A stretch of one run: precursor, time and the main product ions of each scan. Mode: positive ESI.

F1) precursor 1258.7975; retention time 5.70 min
strong (>30%): 104.1050 518.3214
medium (5-30%): 496.3423 459.2471 519.3267 510.3557 497.3446 105.1115 184.0710 1013.6446 1011.1650
weak (<5%): 460.2537 478.3285 1014.6458 512.3693 498.3437 546.3581 1015.6063 198.0852 220.1079 518.2418 926.5311 1045.5820 1011.6326 70.0643 599.4253 511.3722 480.3384

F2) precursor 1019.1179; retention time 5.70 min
strong (>30%): 496.3381 184.0726 104.1047 519.3238 518.3208 497.3428 459.2497
medium (5-30%): 520.3251 460.2516 478.3327 461.2469 653.3555 105.1079 673.2411 185.0788 282.0140 1015.6573
weak (<5%): 550.2719 991.6608 534.3025 550.2420 510.3304 552.2605 496.2247 685.3516 674.2304 522.3849 378.9796

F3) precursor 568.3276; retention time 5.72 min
strong (>30%): 509.2647 184.0720 104.1054 146.9807
medium (5-30%): 510.2670 363.2863 511.2699
weak (<5%): 449.1956 185.0714 465.2308 364.3029 91.0532 105.1094 279.1517 116.0719 466.2360 465.1743 175.1490 102.0939

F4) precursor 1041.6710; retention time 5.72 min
strong (>30%): 496.3411 546.3553 184.0748 104.1068
medium (5-30%): 547.3614 497.3400 518.3121 459.2528 568.3352 185.0795 528.3405 184.0454
weak (<5%): 569.3392 478.3296 104.0567 313.2795 496.2607 529.3538 519.3204 548.3637 258.1120 498.3472 212.0078 545.3181

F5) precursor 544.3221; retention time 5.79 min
strong (>30%): 184.0722
medium (5-30%): 146.9800 339.2905 104.1055 485.2631 124.9990
weak (<5%): 185.0764 86.0951 340.2912 528.3374 486.2670 258.1054 181.0260

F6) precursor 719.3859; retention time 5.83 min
strong (>30%): 491.2622 469.2042 492.2653
medium (5-30%): 251.1226 470.2088 285.1009 493.2684 308.2291 243.0820 307.2275 469.2833
weak (<5%): 557.3492 185.0433 212.1398 184.0728 127.0363 252.1315 94.0708 133.1020 216.1797 339.2173 193.1205 121.1003 525.2714 105.1090 206.1967 665.3420 211.1374

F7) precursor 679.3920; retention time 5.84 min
strong (>30%): 307.2261 211.1326 193.1227 517.3530
medium (5-30%): 285.1003 267.1618 215.1798 285.1665 147.1164 661.3913 308.2292 121.0988 175.1096 212.1360 429.2142 518.3625 135.1164 194.1232 145.0997 264.2641 233.1952 119.0850 149.0936 430.2189 133.0995 123.1175 163.1471 157.1019

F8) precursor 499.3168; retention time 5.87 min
strong (>30%): 184.0717
medium (5-30%): 104.1054 185.0743 124.9982 337.2706
weak (<5%): 496.3380 258.1152 95.0862

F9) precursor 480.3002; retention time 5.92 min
strong (>30%): 339.2889
medium (5-30%): 340.2885 308.2934 309.2982 155.0111
weak (<5%): 109.1024 339.2236 265.2538 173.0211 121.1007 98.9827 341.2933 107.0851 247.2371 151.1442

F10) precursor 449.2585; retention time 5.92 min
strong (>30%): 337.2721 112.9980
medium (5-30%): 338.2778 169.0230 95.0837 147.1160 109.1009 245.2269 121.1011 135.1164 187.0341 97.1018
weak (<5%): 263.2368 133.1002 163.1484 123.1174 175.1465 339.2783 107.0792 93.0703 151.1481 119.0820 109.0756 139.1118 148.1179 137.1325 177.1625 105.0671

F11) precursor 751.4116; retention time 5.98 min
strong (>30%): 751.4213
medium (5-30%): 491.2633 283.1512 501.2322 104.1025 492.2641
weak (<5%): 522.3653 117.0673 193.1238 730.0694 749.5181

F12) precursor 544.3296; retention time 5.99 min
strong (>30%): 485.2639 184.0725 104.1053
medium (5-30%): 486.2680 146.9810 339.2883 340.2902
weak (<5%): 475.2170 504.3426 487.2735 339.2199 441.2315 240.1038

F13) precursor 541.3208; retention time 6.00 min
strong (>30%): 485.2642 104.1054
medium (5-30%): 339.2888 146.9804 184.0715 504.3449 240.0986 475.2099 486.2668 86.0945 339.2232 505.3480 105.1098
weak (<5%): 216.9760 504.2800 445.2696 445.1951 181.0245 340.2881 476.2180 441.2340 265.2538 463.2166 278.9346

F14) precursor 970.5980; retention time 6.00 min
strong (>30%): 522.3542 184.0726 523.3587
medium (5-30%): 104.1060 504.3423 544.3427
weak (<5%): 524.3597 485.2596 185.0751 505.3390 545.3333 105.1110

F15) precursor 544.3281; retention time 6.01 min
strong (>30%): 485.2635 104.1057
medium (5-30%): 486.2667 146.9812 339.2887 184.0727
weak (<5%): 340.2913 504.3458 487.2679 475.2115 339.2216 441.2391 240.0985 105.1083

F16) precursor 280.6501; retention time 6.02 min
strong (>30%): 184.0720 104.1052 198.9665 136.9295 216.9783 190.9614
medium (5-30%): 172.9504 112.9898 124.9981 162.9457 118.9202 180.9567 154.9390 228.9767 149.0113 192.9563 86.0962 210.9692 163.0136 131.0025 258.0346
weak (<5%): 166.0629 105.0692 185.0777 113.9905 240.0972 214.9608 224.1010

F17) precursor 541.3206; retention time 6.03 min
strong (>30%): 485.2638 104.1059 339.2885
medium (5-30%): 146.9807 504.3460 184.0728 475.2095 86.0963 339.2225 486.2659 240.0981
weak (<5%): 539.3182 505.3507 216.9738 445.2066 334.9624 504.2768 198.9698 340.2949 476.2122 176.9953 105.1071 163.0142 441.2250 246.9889 314.0663 485.1883 321.2064

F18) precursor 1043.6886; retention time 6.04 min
strong (>30%): 522.3552 184.0725
medium (5-30%): 523.3585 104.1043 524.3594
weak (<5%): 504.3470 544.3376 622.0260 185.0741 545.3392

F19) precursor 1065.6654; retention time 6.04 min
strong (>30%): 544.3373 104.1048 485.2609
medium (5-30%): 545.3453 184.0734 105.1083 522.3511 622.0263
weak (<5%): 486.2722 546.3359 635.1050 908.3237

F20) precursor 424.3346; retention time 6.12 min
strong (>30%): 85.0275 144.1008 112.9972 311.2627
medium (5-30%): 175.1483 121.0982 187.0362 133.1000 86.0309 105.0692 157.0483 147.1102 111.0841 123.0787 169.0237 93.0645 136.9350 367.1649 145.1073 225.1088 99.0432 331.1934 184.0713 123.1165 172.1284 124.1192 172.9528 94.9878

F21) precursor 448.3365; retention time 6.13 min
strong (>30%): 112.9985 169.0261 337.2731
medium (5-30%): 109.0994 338.2770 187.0371 263.2382 107.0826 121.0981 95.0818 135.1148 93.0679 105.0684 119.0862 144.1019 137.1336 311.2535 312.2679
weak (<5%): 245.2212 113.0893 161.1298 163.1380 243.2006 157.0587 337.2058 211.0657 133.1032 83.0450

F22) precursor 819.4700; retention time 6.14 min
strong (>30%): 491.2616 817.4645 816.6096 229.1403 622.0349 817.6536 171.1104 335.2552 473.2050 79.0527 178.0226

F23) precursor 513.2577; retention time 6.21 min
strong (>30%): 184.0734 104.1061
medium (5-30%): 367.1811 368.1906 349.1740 105.1100 184.0400 181.0820 511.3666 492.3543 337.1734 185.0765
weak (<5%): 401.0214 140.0507 225.0242 328.2992 183.0648 251.0728

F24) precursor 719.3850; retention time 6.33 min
strong (>30%): 441.1706 717.3710 519.2859 442.1712 281.1748 491.2585 520.2975
medium (5-30%): 539.3762 184.0692 333.2445 185.1295 149.1302 197.1300 245.9184 239.1678 259.2085 131.0848 335.1982 161.1337 181.0621

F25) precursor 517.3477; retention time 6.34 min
strong (>30%): 515.3181
medium (5-30%): 184.0774 119.0848 107.0866 517.3433 239.1267 185.0419 203.0498 97.0222 91.0368 159.1160 131.0823 253.0519 182.9762
weak (<5%): 233.1890 510.3530 153.0237 124.9980 172.1273 137.0946 247.0583

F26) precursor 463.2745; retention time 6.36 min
strong (>30%): 337.2722
medium (5-30%): 183.0410 338.2759 155.0094 98.9827 127.0143 201.0489 133.0987 95.0827 109.0997 245.2263 263.2326 81.0693 123.1162 149.1287 147.1195 175.1487 119.0859 135.1134 105.0703
weak (<5%): 121.1008 163.1457 161.1342 97.0991 93.0692 109.0653 283.0801 107.0844

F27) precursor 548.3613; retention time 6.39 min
strong (>30%): 184.0716
medium (5-30%): 104.1055 548.3694 185.0729 124.9987
weak (<5%): 218.9967 337.2108 258.1106 530.3582 200.9820 86.0981 105.0689 257.0073

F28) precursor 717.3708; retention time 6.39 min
strong (>30%): 491.2704 467.1884 249.1099
medium (5-30%): 127.0359 469.2794 441.1821 131.0824 337.2823 97.0272 492.2621 337.1883 317.1759 95.0879 119.0824 237.1103 492.2954 159.0637 191.0714 468.2045 491.2132 251.1262 251.0863

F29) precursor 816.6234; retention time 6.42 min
strong (>30%): 816.6343
medium (5-30%): 255.2083 161.1297 114.0915 401.2858 798.6109 553.5378 159.1135 256.2138
weak (<5%): 239.2397 273.2184 673.5118 523.2428 149.0019 489.3710 255.1756 147.1134 383.2947 145.0483 133.1011 552.4911 184.0732 552.5302 191.1097 105.0695 152.1124 171.1178 373.1795

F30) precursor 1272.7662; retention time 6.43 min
strong (>30%): 1272.7842
medium (5-30%): 416.3460 401.2940 398.3418 239.2368 273.2212 816.6302 255.2143 417.3534 402.2918 256.2082 104.1031 144.1355 717.4156 403.2988 254.8833 114.0928 327.1513

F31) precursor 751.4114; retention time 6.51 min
strong (>30%): 751.4226
medium (5-30%): 473.1920 519.2903 335.2570 749.4152 153.1258

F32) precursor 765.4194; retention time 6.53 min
strong (>30%): 491.2599 515.2533 763.4048 505.3782 297.1607 184.0740 664.3752 319.1819
medium (5-30%): 295.1126 540.0187 155.0857 242.9997

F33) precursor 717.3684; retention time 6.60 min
strong (>30%): 491.2629
medium (5-30%): 467.1838 492.2626 686.2927 91.0534 685.3014 602.0236 491.1636 121.1077 297.0596 643.3051 115.0368 666.2975 155.0016 293.1828 307.2243 513.3756 657.3040 115.0530 502.2208

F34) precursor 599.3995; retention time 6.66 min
strong (>30%): 221.1536 165.0896
medium (5-30%): 203.1432 247.1683 287.2001 163.1109 222.1556 185.1324 157.1039 151.0736 183.1147 123.0806 121.0982 209.1332 519.3497 211.1487 391.2643 204.1456 337.2047 145.0995 171.1185 311.2014 173.1331 419.2941
weak (<5%): 149.0965 392.2590 233.1522 147.0738

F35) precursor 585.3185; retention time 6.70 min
strong (>30%): 341.3032 267.2682
medium (5-30%): 342.3074 285.2776 558.0181 109.0990 95.0839 249.2547 165.1626 123.1161 151.1450 343.3083 190.9981 245.9388 209.0093
weak (<5%): 359.3188 137.1305 339.2136 445.1997 250.2591

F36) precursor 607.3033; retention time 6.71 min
strong (>30%): 381.2991
medium (5-30%): 382.2974 248.9992 607.3043 341.0529 281.0127 123.0457 182.0840 230.9907 108.0948 265.1128

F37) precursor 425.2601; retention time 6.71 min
strong (>30%): 112.9977 169.0262 313.2717
medium (5-30%): 314.2767 95.0841 239.2411 315.2779 187.0367 331.2159 97.0683 124.1215 170.0292 77.0379 215.1524
weak (<5%): 94.9886

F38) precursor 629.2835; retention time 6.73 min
strong (>30%): 629.2921
medium (5-30%): 270.9877 240.1008
weak (<5%): 313.1426 255.9863 237.1075 189.0430

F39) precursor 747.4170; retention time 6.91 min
strong (>30%): 519.2874 469.2047
medium (5-30%): 203.1103 520.2930 307.2230 291.2395 221.1553 124.1137 211.1287 145.0900 427.2093 143.0277 107.0838 93.0722 109.0958 469.1591 477.2052

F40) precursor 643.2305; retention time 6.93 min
strong (>30%): 583.2172 584.2253 585.2178 555.2183
medium (5-30%): 495.1602 496.1715 643.2363 556.2339 615.2533 469.1978 441.1901 586.2313 641.4179 616.2429 557.2277 499.2019 602.0263 640.4294 614.2397

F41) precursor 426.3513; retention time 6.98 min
strong (>30%): 324.3241 426.3534
medium (5-30%): 325.3258 313.2726 169.0266 112.9967 184.0753 142.1285
weak (<5%): 309.2908 86.1099

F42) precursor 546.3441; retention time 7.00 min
strong (>30%): 487.2787
medium (5-30%): 104.1052 146.9804 488.2828 341.3047 546.3503 342.3068 489.2855 506.3623
weak (<5%): 184.0738 507.3684 105.1075 443.2522 176.9922 216.9780 240.1015

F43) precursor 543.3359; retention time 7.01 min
strong (>30%): 487.2783 104.1054 341.3047
medium (5-30%): 506.3587 146.9804 184.0732 488.2823
weak (<5%): 216.9790 240.0972 105.1086 342.3125 506.2999 341.2338 507.3664 477.2258 334.9604 254.9930 443.2485 124.9970 86.0942 180.9525 97.1018 193.1178 308.9497

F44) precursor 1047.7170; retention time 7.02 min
strong (>30%): 524.3698 184.0723
medium (5-30%): 525.3753 104.1056 1047.7279 506.3564
weak (<5%): 526.3750 185.0738

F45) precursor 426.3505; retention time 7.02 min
strong (>30%): 324.3240 144.0988 367.2832 85.0269 265.2502 169.0244
medium (5-30%): 247.2429 184.0716 149.1335 313.2710 135.1192 325.3223 177.1649 163.1486 145.0984 163.0628 256.2517 164.9775

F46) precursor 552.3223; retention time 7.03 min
strong (>30%): 184.0709
medium (5-30%): 104.1034 506.3663 282.0078 524.3765 124.9973 522.2694 524.2582 258.0017 465.2489 102.0902 300.0180 185.0749 314.0290
weak (<5%): 163.0126 199.0337 298.0489 507.3625 106.1131 240.1050 251.1069 316.0153 317.1774 263.0360 256.0052 273.9847 257.9796 214.9396

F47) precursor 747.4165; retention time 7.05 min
strong (>30%): 469.2040 519.2867 520.2977 184.0750
medium (5-30%): 107.0857 211.1344 335.2665 104.1084 470.2043 192.0055 585.3882 285.1678 241.0807 158.1124 152.0818 438.1990 521.3130 585.3277 203.0566

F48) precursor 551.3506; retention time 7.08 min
strong (>30%): 551.3556 184.0732
medium (5-30%): 256.0229 193.1214 115.0502 218.0721 104.1120 425.2505 319.1487

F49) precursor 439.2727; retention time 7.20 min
strong (>30%): 313.2732 183.0410 155.0095 98.9817
medium (5-30%): 127.0143 317.1795 314.2750 335.1911 339.2255 336.1937 184.0487 95.0853 318.1823 186.9492 337.2022 157.0114
weak (<5%): 109.1016 154.9713 257.2473 251.0849 201.0502 96.0899 241.1922 358.2071

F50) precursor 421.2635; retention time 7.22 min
strong (>30%): 155.0094 98.9833 183.0404
medium (5-30%): 419.2754 322.1361 355.2158
weak (<5%): 317.1691

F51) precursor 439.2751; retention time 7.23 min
strong (>30%): 313.2726 155.0098 183.0405 98.9824
medium (5-30%): 314.2758 127.0138 317.1792 201.0534 335.1906 318.1890 184.0450
weak (<5%): 183.0145 315.2848 95.0837 257.2454 336.1828 179.0749 179.1383 209.1206 240.2406 215.0313 239.2384 335.1529 149.0045 341.2337 339.2261

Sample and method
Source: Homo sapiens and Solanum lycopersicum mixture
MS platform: maXis
Study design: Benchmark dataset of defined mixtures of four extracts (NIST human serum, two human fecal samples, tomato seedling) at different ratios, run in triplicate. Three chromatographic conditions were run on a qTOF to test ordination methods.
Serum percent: 50
Extract: 70/30 methanol/water, SPE Oasis HLB
Material: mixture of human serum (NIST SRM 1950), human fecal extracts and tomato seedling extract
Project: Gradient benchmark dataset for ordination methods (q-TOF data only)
